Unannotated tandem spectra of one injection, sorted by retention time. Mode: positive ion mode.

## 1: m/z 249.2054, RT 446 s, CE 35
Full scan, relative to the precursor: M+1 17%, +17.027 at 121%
mz,intensity
114.9649,38
116.9989,15
159.0885,2
172.9139,100
175.0603,11
192.9589,3
203.1523,3
206.8959,3
230.9713,16

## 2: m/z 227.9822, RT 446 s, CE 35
mz,intensity
186.8587,100
209.1243,3
209.9983,4

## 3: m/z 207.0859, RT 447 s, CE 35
mz,intensity
82.9904,3
88.9711,25
111.0155,4
128.8890,13
132.9727,49
145.0145,30
146.9169,17
151.0678,100
160.9255,5
164.9395,3
165.8388,5
178.9802,4
189.0200,59
191.1143,3

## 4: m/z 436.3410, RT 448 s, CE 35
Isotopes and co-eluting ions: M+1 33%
mz,intensity
149.1134,6
390.2964,6
391.0763,100
418.0463,2

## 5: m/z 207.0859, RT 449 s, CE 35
mz,intensity
89.0239,22
110.9473,6
122.9698,4
128.9791,15
132.9911,52
145.0399,34
146.8345,12
150.9715,100
160.9053,3
165.0565,5
165.9094,4
176.0265,3
178.9915,5
189.0487,63

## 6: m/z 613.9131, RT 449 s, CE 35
mz,intensity
358.3544,42
568.0788,82
570.8609,84
594.0647,37
595.6456,100
597.0082,42

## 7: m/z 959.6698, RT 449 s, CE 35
mz,intensity
931.2720,100

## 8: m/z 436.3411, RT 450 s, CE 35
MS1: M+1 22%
mz,intensity
390.9324,100

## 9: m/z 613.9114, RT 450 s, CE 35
mz,intensity
283.2191,52
455.3212,65
598.9196,100

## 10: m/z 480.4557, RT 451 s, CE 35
mz,intensity
324.3427,42
378.2423,41
400.9269,21
420.7105,100
440.0559,71
449.0340,60
457.0858,58

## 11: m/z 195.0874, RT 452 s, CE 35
mz,intensity
88.9312,5
110.0410,3
133.0498,4
135.0499,2
138.0365,100
151.0855,4
153.9863,3
163.0762,3
167.0074,3
177.1139,15

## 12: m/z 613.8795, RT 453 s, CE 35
mz,intensity
358.0594,28
358.9551,34
513.7453,26
567.1758,70
579.5031,45
596.2111,44
597.4438,41
606.3604,100

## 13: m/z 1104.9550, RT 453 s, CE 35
mz,intensity
1061.4556,40
1086.0234,100

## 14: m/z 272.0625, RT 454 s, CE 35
mz,intensity
147.0555,13
152.9855,57
153.9894,21
187.1552,12
202.9498,9
204.1748,12
212.1141,12
226.1520,19
227.1134,22
230.9830,51
243.0283,22
253.1901,38
254.0542,100
254.8648,31

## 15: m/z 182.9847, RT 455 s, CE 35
mz,intensity
123.0166,3
128.9613,3
141.8523,100
146.9886,15
164.9913,26

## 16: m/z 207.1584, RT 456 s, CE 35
mz,intensity
88.9973,18
110.9206,3
119.0850,2
129.0204,13
133.0782,58
145.0069,39
146.8883,11
151.0678,100
161.0853,6
165.0412,3
176.1118,4
179.0261,2
188.9411,63
191.9949,3

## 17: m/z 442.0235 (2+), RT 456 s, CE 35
mz,intensity
140.9723,22
222.0831,22
274.1583,21
308.8416,26
316.9908,25
343.0311,13
358.0637,14
367.2668,24
385.2898,25
395.7009,36
396.7549,16
401.0534,47
423.9172,100
425.0071,16

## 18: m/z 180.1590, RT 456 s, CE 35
mz,intensity
97.9781,4
120.0220,9
121.9972,4
123.9862,10
134.0801,8
136.1329,11
138.0939,35
139.0574,38
147.9795,2
150.1199,2
152.0327,11
156.9659,2
162.0461,59
163.0862,100

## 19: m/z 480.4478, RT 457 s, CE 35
mz,intensity
272.1694,87
406.8344,50
407.9675,31
420.8034,100
433.9641,100
435.0321,93
438.9286,32
451.9764,44
456.9715,51
462.0043,41
463.0573,27

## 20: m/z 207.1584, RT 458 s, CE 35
mz,intensity
68.9284,3
82.9914,2
88.9329,19
111.0112,4
128.8710,10
133.0428,50
144.9673,31
146.9686,11
150.9951,100
161.0808,5
162.9774,3
176.0131,2
179.0300,3
188.9733,57

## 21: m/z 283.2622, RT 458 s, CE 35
mz,intensity
95.1297,12
109.1392,12
120.9985,10
135.0569,19
137.0522,6
149.0689,15
163.1182,10
177.2303,6
191.1255,6
237.0720,35
247.2637,33
254.8198,10
265.1307,100
267.0903,10

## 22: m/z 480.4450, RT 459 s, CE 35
mz,intensity
334.1380,14
373.2155,31
416.1429,61
421.2786,17
424.8893,14
433.8777,12
434.7298,30
438.5238,70
444.0700,51
449.2439,20
457.7091,31
462.2650,19
463.2815,100

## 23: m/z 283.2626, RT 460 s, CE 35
mz,intensity
94.9760,25
109.0212,10
121.0484,11
123.1326,10
135.0265,10
149.0472,11
151.0150,7
163.0842,12
237.0382,32
241.1808,6
241.9203,11
254.9258,7
265.3058,100
267.2458,7

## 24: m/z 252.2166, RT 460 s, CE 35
mz,intensity
150.9854,7
171.9453,3
176.1698,2
192.0606,3
192.9207,3
207.0835,100
211.0294,19
224.1451,6
234.1205,18
234.9553,3

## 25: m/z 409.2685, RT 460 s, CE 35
mz,intensity
124.9558,10
150.8043,16
253.3193,14
311.2380,26
312.0615,12
349.7075,4
363.8409,19
365.0064,51
367.3051,5
367.9092,19
380.9383,9
390.8500,100
391.9387,8

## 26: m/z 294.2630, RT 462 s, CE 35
mz,intensity
172.9886,2
249.0421,100
252.9887,2
276.1410,4

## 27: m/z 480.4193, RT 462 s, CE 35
mz,intensity
225.9366,66
260.2370,86
266.0567,38
335.1910,100
361.8698,29
367.6770,47
421.8886,33
434.0814,29
439.0200,74
439.8315,82
449.9259,65
455.8298,33
461.8606,37
462.7333,36

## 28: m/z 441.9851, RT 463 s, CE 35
mz,intensity
287.3090,27
367.9292,100
369.2113,58
383.1430,61
395.9395,27
399.1491,16
401.4016,31
414.4808,18
423.2669,66

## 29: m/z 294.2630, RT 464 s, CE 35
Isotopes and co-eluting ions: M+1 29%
mz,intensity
172.9685,3
249.0383,100
252.8311,2
276.0704,5

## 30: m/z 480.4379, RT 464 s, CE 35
mz,intensity
318.8682,59
339.1117,35
382.0173,93
433.9294,41
437.8535,33
438.9771,41
463.1666,100
478.7477,46

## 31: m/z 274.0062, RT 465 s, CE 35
mz,intensity
129.9726,11
147.1672,19
177.1403,11
180.1741,16
203.0543,11
214.1695,11
225.1019,20
227.9184,34
232.8998,96
246.1827,28
255.0852,77
255.9936,100
257.2128,16
257.9221,24

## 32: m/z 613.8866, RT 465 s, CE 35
mz,intensity
272.0154,83
533.0308,85
554.8380,100
584.2404,80

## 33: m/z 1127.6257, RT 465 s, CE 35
mz,intensity
995.0187,100
996.0557,61
1067.5879,52

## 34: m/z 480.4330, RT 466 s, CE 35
mz,intensity
367.9943,23
370.7353,51
390.7851,36
420.9523,64
433.4409,23
434.8863,60
436.9172,55
439.8284,36
452.4845,27
462.0239,100

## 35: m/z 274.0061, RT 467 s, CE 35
mz,intensity
146.9380,12
163.1648,22
189.1169,17
193.1436,12
194.0154,15
201.0048,59
209.8376,16
215.2595,11
227.9722,43
232.8782,70
247.7706,14
255.1406,96
256.2132,100
256.9898,52

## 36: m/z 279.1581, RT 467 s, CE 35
mz,intensity
147.0566,4
148.8961,28
166.9964,8
173.0907,3
201.0035,4
204.8190,100
221.1320,3
225.1754,4
233.0758,7
237.1874,8
237.8424,8
243.1156,5
251.1687,5
261.2095,43

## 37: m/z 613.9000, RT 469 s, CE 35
mz,intensity
284.1496,50
287.1371,54
484.1522,100
604.2061,66

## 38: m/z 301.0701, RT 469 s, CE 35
mz,intensity
255.0012,2
283.1267,4
286.0865,100
287.1725,8

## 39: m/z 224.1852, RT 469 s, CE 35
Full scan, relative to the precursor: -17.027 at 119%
mz,intensity
177.9390,7
182.8809,100
195.9533,2
200.8659,4
206.0074,8
207.0778,91
208.0864,11

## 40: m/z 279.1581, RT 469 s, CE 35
mz,intensity
107.0143,6
148.9814,35
166.9624,9
179.0549,3
201.1103,9
203.2196,3
204.8156,100
219.9608,4
220.9883,10
232.9692,6
238.0939,9
243.2568,4
251.2834,4
261.0956,40

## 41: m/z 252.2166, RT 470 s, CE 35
mz,intensity
116.8433,4
150.9943,6
172.1119,3
196.1709,2
205.9821,6
207.0746,100
208.0060,4
210.9715,23
216.0670,3
223.9752,4
234.1093,20
235.0206,7
237.2165,3

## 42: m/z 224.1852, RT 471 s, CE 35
mz,intensity
164.9682,3
177.1987,2
178.0295,6
182.9232,100
200.7665,6
205.9954,8
207.1078,72
208.0078,12

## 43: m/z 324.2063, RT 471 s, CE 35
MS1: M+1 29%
mz,intensity
212.0554,2
268.1644,47
269.1715,100
282.9558,3
306.9949,3

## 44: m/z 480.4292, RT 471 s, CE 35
mz,intensity
293.3542,27
377.3825,34
407.7599,46
417.3451,100
435.1060,56
444.8859,36
451.4276,43
463.2033,93

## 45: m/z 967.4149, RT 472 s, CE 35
mz,intensity
893.4916,100

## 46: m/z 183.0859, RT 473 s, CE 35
mz,intensity
123.0204,3
128.9522,4
141.9095,100
146.9695,20
164.9556,36

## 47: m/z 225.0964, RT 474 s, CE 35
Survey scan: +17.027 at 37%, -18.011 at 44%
mz,intensity
104.9924,15
109.0595,6
146.9677,26
164.9730,5
169.0459,6
179.0143,10
182.8893,13
183.9686,77
189.0781,19
196.9687,7
205.1097,4
207.0645,100
208.1714,38
209.0705,30

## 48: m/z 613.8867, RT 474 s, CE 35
mz,intensity
282.2505,36
356.0936,89
357.2280,29
532.0054,75
539.6906,100
554.9020,62
581.6706,46
595.6739,94
596.7830,36

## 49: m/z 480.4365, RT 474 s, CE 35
mz,intensity
306.3117,32
309.0689,79
349.9363,48
354.0987,26
395.9460,25
421.4217,100
436.8623,25
449.9478,30
462.0671,88

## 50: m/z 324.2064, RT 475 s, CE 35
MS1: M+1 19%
mz,intensity
212.1012,3
268.1034,100
279.0114,2

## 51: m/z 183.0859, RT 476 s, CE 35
mz,intensity
123.0276,3
128.9511,4
141.8667,100
147.0050,19
164.9535,35

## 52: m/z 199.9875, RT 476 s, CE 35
mz,intensity
158.9803,100
181.9845,6

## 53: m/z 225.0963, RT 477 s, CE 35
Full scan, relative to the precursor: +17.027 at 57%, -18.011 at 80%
mz,intensity
104.9703,17
109.1450,8
123.0976,7
146.9680,16
155.0427,6
165.0551,9
179.1183,11
182.9329,18
183.9302,71
189.2054,22
197.0569,7
207.0329,100
208.0579,16
209.0987,32

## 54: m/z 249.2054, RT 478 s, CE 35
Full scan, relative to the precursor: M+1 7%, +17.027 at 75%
mz,intensity
100.8744,7
116.9199,13
172.9823,100
174.8819,9
203.1225,4
231.0277,13

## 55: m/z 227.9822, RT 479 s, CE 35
mz,intensity
182.0830,3
186.9030,100
209.1092,4
210.0853,3

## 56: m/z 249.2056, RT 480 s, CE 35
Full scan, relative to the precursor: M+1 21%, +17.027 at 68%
mz,intensity
100.9736,9
114.9474,38
116.9645,15
132.8575,2
171.8349,2
172.9225,100
175.0734,9
190.9847,3
193.1185,3
202.9770,3
221.0808,3
230.9498,17

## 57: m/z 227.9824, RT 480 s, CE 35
mz,intensity
182.1460,2
186.9161,100
209.1177,3
210.0952,4

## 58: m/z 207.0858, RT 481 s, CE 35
mz,intensity
68.9915,3
88.9752,24
111.0179,4
118.9436,4
128.9288,15
132.9481,47
145.0843,27
146.9524,10
151.0655,100
160.9831,4
164.9629,3
176.1533,3
179.0383,6
188.9958,66

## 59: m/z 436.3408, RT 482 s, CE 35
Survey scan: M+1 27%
mz,intensity
278.8366,2
390.3671,9
390.9707,100

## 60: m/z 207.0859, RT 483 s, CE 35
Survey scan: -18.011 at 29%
mz,intensity
68.9985,3
88.9917,21
100.9361,3
107.0160,2
110.9624,6
128.9409,14
133.0101,52
145.0336,32
146.9101,11
151.0729,100
160.9263,5
176.0999,3
179.0925,4
189.0948,54

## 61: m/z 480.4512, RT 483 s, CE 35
mz,intensity
291.0090,12
400.0622,39
408.8882,24
423.0492,12
433.6911,40
434.8061,23
435.4138,16
452.6700,28
462.1067,100
463.1009,46

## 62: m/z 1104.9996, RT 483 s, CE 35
mz,intensity
910.3848,100

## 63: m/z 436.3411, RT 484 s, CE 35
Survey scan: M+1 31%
mz,intensity
149.0362,3
279.0199,6
390.4791,21
391.0811,100
418.2162,2

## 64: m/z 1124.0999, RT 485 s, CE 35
mz,intensity
890.1315,100
991.9191,100

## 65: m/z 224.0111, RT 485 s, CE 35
mz,intensity
153.0001,2
165.0409,4
178.0937,7
180.1411,2
182.9309,100
196.1300,2
200.7615,6
205.0666,2
206.1134,8
207.0656,46
208.1156,19
210.1080,2

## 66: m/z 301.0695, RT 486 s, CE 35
mz,intensity
254.9782,3
283.2227,3
286.0713,100
287.1393,11

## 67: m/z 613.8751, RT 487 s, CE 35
mz,intensity
356.2819,78
358.3108,86
552.3734,78
568.0472,89
595.6701,100
599.5938,37

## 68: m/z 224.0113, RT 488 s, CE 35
mz,intensity
153.0154,4
177.9971,7
181.8610,3
182.8361,100
195.0848,4
196.0084,4
205.8624,9
207.0940,43
208.0288,14
209.8966,2

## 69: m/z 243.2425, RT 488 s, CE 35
mz,intensity
98.9251,7
129.0521,4
141.9870,9
153.0664,8
184.0574,7
197.0098,25
198.1174,90
199.0735,4
200.9965,21
201.9434,40
207.1554,5
215.1364,12
225.1286,100
226.1190,9

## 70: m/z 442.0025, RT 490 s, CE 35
mz,intensity
283.1174,100
300.8645,17
304.0314,17
341.9881,19
349.2721,51
367.9902,70
369.7087,41
378.8592,19
382.9088,66
394.6586,25
396.4628,58
400.2691,21
413.6508,23
414.7003,30

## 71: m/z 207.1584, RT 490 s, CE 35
mz,intensity
68.9994,3
88.9998,22
111.0538,3
129.0001,12
133.0335,55
145.0502,28
146.8028,13
151.0006,100
160.9845,4
165.0696,2
166.0042,3
176.1150,3
189.0786,63

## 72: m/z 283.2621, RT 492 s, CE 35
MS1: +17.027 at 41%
mz,intensity
94.9791,17
97.0074,7
109.0009,13
121.0230,7
135.1279,17
149.1778,8
163.2041,7
190.9501,7
237.0618,38
242.0657,14
247.2668,42
255.0440,9
265.1325,100
266.9753,6

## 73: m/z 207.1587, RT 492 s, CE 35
mz,intensity
68.9406,4
89.0347,20
101.0184,3
110.9099,5
128.9851,14
133.0613,52
145.0238,32
146.8361,11
150.9786,100
161.0186,3
165.9944,3
175.9573,5
179.0245,4
189.0445,57

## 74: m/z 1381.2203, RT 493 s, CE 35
mz,intensity
1364.1882,100

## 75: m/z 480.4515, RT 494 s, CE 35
mz,intensity
280.8993,98
350.1569,66
433.9076,67
434.9084,83
439.3424,100
446.3854,49
460.0376,27
463.5295,50

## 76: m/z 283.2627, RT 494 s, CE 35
mz,intensity
94.9988,14
109.0051,10
121.0299,7
135.1061,18
149.1265,18
163.1290,11
177.1712,8
213.1947,9
237.0146,37
240.9073,10
242.0729,7
247.2267,45
265.1077,100
266.9560,7

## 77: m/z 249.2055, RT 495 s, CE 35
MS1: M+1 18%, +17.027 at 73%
mz,intensity
114.9277,21
115.9032,13
135.9793,9
169.9893,9
172.9644,40
174.0552,100
175.8755,12
180.0454,20
189.9060,10
191.0272,11
203.9635,41
208.9676,93
232.0793,33
232.9928,16

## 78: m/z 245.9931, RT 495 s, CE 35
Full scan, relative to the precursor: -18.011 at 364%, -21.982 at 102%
mz,intensity
126.0040,6
158.1953,6
161.1813,6
162.0652,8
186.9900,13
189.1787,7
190.0432,6
198.9951,6
201.0834,7
203.7908,20
204.8928,100
217.1829,9
227.0583,19
229.1520,25

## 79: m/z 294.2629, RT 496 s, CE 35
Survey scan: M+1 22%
mz,intensity
249.1444,100
252.7389,6
275.9963,5
277.0892,2

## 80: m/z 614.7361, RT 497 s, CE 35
mz,intensity
269.8999,37
299.0340,52
359.1863,100
451.3723,34
497.0357,63
509.7413,70
554.9442,48

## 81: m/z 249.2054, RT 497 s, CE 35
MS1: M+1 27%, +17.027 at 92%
mz,intensity
115.9895,18
118.1404,7
136.0864,10
172.9452,48
173.9689,96
176.1293,11
180.1444,14
194.1136,18
204.1167,23
208.7748,100
222.0852,22
226.8286,17
232.0623,69
234.8220,6

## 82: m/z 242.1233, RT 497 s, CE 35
mz,intensity
164.0863,13
178.1493,8
179.9736,9
182.1451,35
183.1015,18
196.0759,20
200.9994,100
206.0526,7
212.1594,5
212.9982,6
214.0517,11
224.1171,73
225.2231,10
227.0307,8

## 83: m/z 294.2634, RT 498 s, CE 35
mz,intensity
172.8273,3
248.9569,100
275.9873,3

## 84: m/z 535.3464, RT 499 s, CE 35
mz,intensity
267.1609,20
281.1434,64
283.1597,3
298.7497,5
475.8022,8
488.8247,3
516.9830,3
517.7489,4
518.8221,12
519.4272,100

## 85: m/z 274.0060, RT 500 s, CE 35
mz,intensity
147.0172,47
149.0110,26
153.0069,25
202.0992,19
210.0217,39
228.1938,37
228.8358,29
232.1624,33
232.9174,68
238.0262,21
246.1993,39
255.0829,19
256.1247,100
257.0374,56

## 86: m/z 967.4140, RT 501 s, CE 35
mz,intensity
747.8140,38
921.5007,100

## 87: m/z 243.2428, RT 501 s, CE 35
mz,intensity
153.0272,5
174.1020,6
183.0058,6
184.0777,8
189.1250,7
196.9092,19
198.1393,100
199.9440,6
201.1537,11
201.9971,53
207.0371,13
215.0790,18
225.0908,96
226.0997,14

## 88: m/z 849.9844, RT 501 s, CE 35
mz,intensity
777.8857,100
848.0054,37

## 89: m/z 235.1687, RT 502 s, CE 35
mz,intensity
123.0723,4
144.9694,2
175.0857,6
179.1647,100
189.1182,15
191.0205,4
193.8344,49
199.1432,4
207.0614,3
211.8290,4
217.0049,39
220.0301,2

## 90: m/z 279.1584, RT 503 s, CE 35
mz,intensity
121.1324,3
148.9657,43
166.9940,25
201.1853,5
204.0670,6
204.7910,100
221.0450,5
233.0853,4
235.0785,10
237.9241,9
243.2439,11
250.8647,3
258.7496,4
260.9930,29

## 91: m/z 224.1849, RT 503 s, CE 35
mz,intensity
164.1247,3
165.0649,3
177.9643,9
179.1398,4
182.9111,100
200.9005,5
206.2124,10
207.0798,79
208.1283,19

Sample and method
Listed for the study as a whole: Petroselinum crispum, blank sample
MS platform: LTQ-FT (Thermo Fisher Scientific)
This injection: cultivar: Paramount; treatment: greenhouse grown; organism: Petroselinum crispum; tissue: shoot
Study: LC-MS analysis of parsley
